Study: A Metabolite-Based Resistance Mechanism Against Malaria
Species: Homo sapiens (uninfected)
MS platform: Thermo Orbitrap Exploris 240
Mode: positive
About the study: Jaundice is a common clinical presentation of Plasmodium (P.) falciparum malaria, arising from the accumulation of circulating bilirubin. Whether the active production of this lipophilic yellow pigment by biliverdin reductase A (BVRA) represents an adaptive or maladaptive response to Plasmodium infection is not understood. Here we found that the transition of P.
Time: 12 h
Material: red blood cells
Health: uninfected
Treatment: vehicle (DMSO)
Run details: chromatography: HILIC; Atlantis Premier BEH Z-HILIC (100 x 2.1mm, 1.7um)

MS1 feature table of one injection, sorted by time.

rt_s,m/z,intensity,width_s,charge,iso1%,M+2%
1009,840.220,4.8e5,17,-,-,-
1009,891.294,4.5e5,6,-,-,-
1009,794.050,4.0e5,20,-,-,-
1009,760.749,3.6e5,12,-,-,-
1009,805.474,3.1e5,17,-,-,-
1009,804.155,2.9e5,8,-,-,-
1009,760.799,2.9e5,7,-,-,-
1009,756.449,2.6e5,6,-,-,-
1009,889.524,2.4e5,5,-,-,-
1009,838.331,2.2e5,8,-,-,-
1009,897.821,2.0e5,6,-,-,-
1009,888.292,1.6e5,8,-,-,-
1009,893.644,4.0e5,17,-,-,-
1009,839.055,3.9e5,8,-,-,-
1009,889.998,3.7e5,7,-,-,-
1009,893.878,2.6e5,40,-,-,-
1009,846.329,2.6e5,17,-,-,-
1009,793.260,2.4e5,13,-,-,-
1009,801.365,2.2e5,22,-,-,-
1009,804.051,2.1e5,6,-,-,-
1009,798.893,1.9e5,16,-,-,-
1009,845.663,1.7e5,7,-,-,-
1009,848.162,1.7e5,12,-,-,-
1009,188.128,1.5e5,59,-,-,-
1010,799.788,4.3e5,11,-,-,-
1010,842.111,3.9e5,77,-,-,-
1010,887.467,3.4e5,10,-,-,-
1010,894.584,3.2e5,17,-,-,-
1010,858.170,3.0e5,6,-,-,-
1010,805.791,3.0e5,57,-,-,-
1010,850.503,2.9e5,8,-,-,-
1010,838.497,2.8e5,15,-,-,-
1010,839.776,2.8e5,26,-,-,-
1010,795.366,2.5e5,8,-,-,-
1010,858.282,2.4e5,10,-,-,-
1010,850.056,2.2e5,12,-,-,-
1010,798.998,2.0e5,7,-,-,-
1011,797.947,4.4e5,20,-,-,-
1011,845.275,4.3e5,12,-,-,-
1011,887.176,3.5e5,8,-,-,-
1011,760.249,2.1e5,24,-,-,-
1012,758.700,2.5e5,14,-,-,-
1012,759.150,2.5e5,6,-,-,-
1012,890.116,2.5e5,6,-,-,-
1012,847.218,2.2e5,24,1,77,-
1012,847.329,2.1e5,7,-,-,-
1013,805.635,3.2e5,7,-,-,-
1013,840.777,2.5e5,25,-,-,-
1013,760.048,2.4e5,9,-,-,-
1013,802.523,2.3e5,7,-,-,-
1013,794.208,2.3e5,37,-,-,-
1013,756.400,2.2e5,7,-,-,-
1013,759.801,1.9e5,7,-,-,-
1013,892.586,1.6e5,7,-,-,-
1014,797.789,3.9e5,10,-,-,-
1014,793.944,3.2e5,12,-,-,-
1014,765.454,1.8e5,13,-,-,-
1014,847.884,1.6e5,7,3,104,-
1015,885.631,3.5e5,16,-,-,-
1015,801.417,2.1e5,8,-,-,-
1016,799.944,2.8e5,37,-,-,-
1016,891.586,2.6e5,33,-,-,-
1016,723.478,1.9e5,4,-,-,-
1016,813.056,1.8e5,7,-,-,-
1016,845.995,1.6e5,6,-,-,-
1017,793.998,1.5e5,8,-,-,-
1017,837.498,1.5e5,12,-,-,-
1018,838.387,2.1e5,36,-,-,-
1018,805.473,1.9e5,6,-,-,-
1018,894.700,1.4e5,6,-,-,-
1018,803.840,1.0e5,6,-,-,-
1019,894.113,3.6e5,12,-,-,-
1019,846.885,3.3e5,31,-,-,-
1019,805.687,2.9e5,26,-,-,-
1019,839.386,2.5e5,8,-,-,-
1019,887.527,2.3e5,10,-,-,-
1019,885.410,2.3e5,16,-,-,-
1019,795.315,2.3e5,12,-,-,-
1019,721.574,2.2e5,6,-,-,-
1019,838.442,2.1e5,19,-,-,-
1019,889.056,2.0e5,6,-,-,-
1019,882.522,2.0e5,7,-,-,-
1019,186.981,1.7e5,79,-,-,-
1019,757.951,1.7e5,9,-,-,-
1019,714.642,1.5e5,9,-,-,-
1019,762.199,1.4e5,4,-,-,-
1019,835.996,1.3e5,7,-,-,-
1019,88.550,1.2e5,10,-,-,-
1020,796.316,4.9e5,8,-,-,-
1020,794.893,3.9e5,7,-,-,-
1020,799.891,3.6e5,15,-,-,-
1020,887.406,3.1e5,10,-,-,-
1020,794.156,3.0e5,12,-,-,-
1020,723.144,2.7e5,14,-,-,-
1020,795.052,2.5e5,19,-,-,-
1020,845.829,2.1e5,28,-,-,-
1020,801.577,2.0e5,7,-,-,-
1020,758.099,1.9e5,14,-,-,-
1020,890.177,1.7e5,6,-,-,-
1020,795.684,1.6e5,17,-,-,-
1021,893.352,4.9e5,6,-,-,-
1021,759.602,4.4e5,30,-,-,-
1021,838.275,3.3e5,8,-,-,-
1021,840.165,2.8e5,19,-,-,-
1021,847.052,2.5e5,12,1,81,-
1021,756.400,2.5e5,11,-,-,-
1021,882.464,2.4e5,8,-,-,-
1021,896.584,2.4e5,44,-,-,-
1021,794.998,2.1e5,12,-,-,-
1021,896.703,1.9e5,5,-,-,-
1021,88.556,1.7e5,39,-,-,-
1021,760.349,1.5e5,5,-,-,-
1021,802.049,1.5e5,9,-,-,-
1021,755.047,1.3e5,7,-,-,-
1022,838.720,4.4e5,17,-,-,-
1022,802.365,4.0e5,19,-,-,-
1022,779.426,3.9e5,24,-,-,-
1022,850.503,3.6e5,17,-,-,-
1022,843.275,3.5e5,33,-,-,-
1022,794.735,3.3e5,6,-,-,-
1022,894.172,2.8e5,44,-,-,-
1022,721.526,2.3e5,11,-,-,-
1022,839.163,2.3e5,4,-,-,-
1022,839.108,2.2e5,6,-,-,-
1022,721.048,1.6e5,7,-,-,-
1022,801.261,1.6e5,7,-,-,-
1022,758.000,1.4e5,6,-,-,-
1023,840.944,5.7e5,5,-,-,-
1023,723.240,3.6e5,17,-,-,-
1023,850.448,3.4e5,7,-,-,-
1023,888.409,3.3e5,6,-,-,-
1023,723.287,2.8e5,15,-,-,-
1023,842.055,2.8e5,7,-,-,-
1023,893.935,2.5e5,24,-,-,-
1023,793.260,2.5e5,5,-,-,-
1023,837.331,2.4e5,11,-,-,-
1023,885.464,2.0e5,38,-,-,-
1023,88.562,1.9e5,36,-,-,-
1023,798.788,1.9e5,14,-,-,-
1023,846.495,1.3e5,7,-,-,-
1023,136.061,1.0e5,10,-,-,-
1023,758.551,4.1e5,6,-,-,-
1023,800.313,3.9e5,21,-,-,-
1023,844.606,3.8e5,10,-,-,-
1023,802.472,2.7e5,4,-,-,-
1023,839.831,2.5e5,11,-,-,-
1023,758.201,2.4e5,5,-,-,-
1023,793.892,2.3e5,10,-,-,-
1023,888.999,2.3e5,8,-,-,-
1023,845.661,2.2e5,15,-,-,-
1023,813.109,2.2e5,17,-,-,-
1023,885.742,2.2e5,32,-,-,-
1023,794.367,2.1e5,7,-,-,-
1023,723.574,1.8e5,5,-,-,-
1023,802.629,1.8e5,19,-,-,-
1023,847.495,1.6e5,7,-,-,-
1023,757.800,1.4e5,9,-,-,-
1024,843.443,5.2e5,22,-,-,-
1024,796.421,4.5e5,20,-,-,-
1024,799.997,4.1e5,17,-,-,-
1024,757.651,4.0e5,9,-,-,-
1024,756.450,3.1e5,8,-,-,-
1024,802.313,3.0e5,16,-,-,-
1024,894.583,2.6e5,23,-,-,-
1024,794.261,2.4e5,13,-,-,-
1024,837.276,2.3e5,26,-,-,-
1024,723.096,2.2e5,21,-,-,-
1024,796.579,2.2e5,17,-,-,-
1024,802.260,2.1e5,8,-,-,-
1024,882.633,1.7e5,9,-,-,-
1025,844.550,4.2e5,6,-,-,-
1025,794.946,3.7e5,10,-,-,-
1025,798.631,3.6e5,7,-,-,-
1025,846.774,3.3e5,18,-,-,-
1025,797.736,2.3e5,6,-,-,-
1025,793.839,2.3e5,9,-,-,-
1025,837.386,2.2e5,14,-,-,-
1025,760.097,2.1e5,9,-,-,-
1026,796.000,4.5e5,10,-,-,-
1026,840.776,3.6e5,12,-,-,-
1026,797.684,3.4e5,4,-,-,-
1026,756.550,3.1e5,28,-,-,-
1026,802.154,2.8e5,15,-,-,-
1026,885.687,2.8e5,18,-,-,-
1026,893.995,2.5e5,32,-,-,-
1026,857.669,2.5e5,32,-,-,-
1026,892.528,2.3e5,11,-,-,-
1026,896.643,2.3e5,13,-,-,-
1026,758.750,2.1e5,18,-,-,-
1026,887.292,1.6e5,6,-,-,-
1026,846.164,1.4e5,17,-,-,-
1026,131.118,1.1e5,9,-,-,-
1027,757.001,4.5e5,7,-,-,-
1027,843.387,3.6e5,29,-,-,-
1027,796.052,3.4e5,10,-,-,-
1027,757.702,2.7e5,22,-,-,-
1027,64.016,2.6e5,47,-,-,-
1027,688.593,2.4e5,18,-,-,-
1027,845.219,2.0e5,20,-,-,-
1027,840.833,1.9e5,9,-,-,-
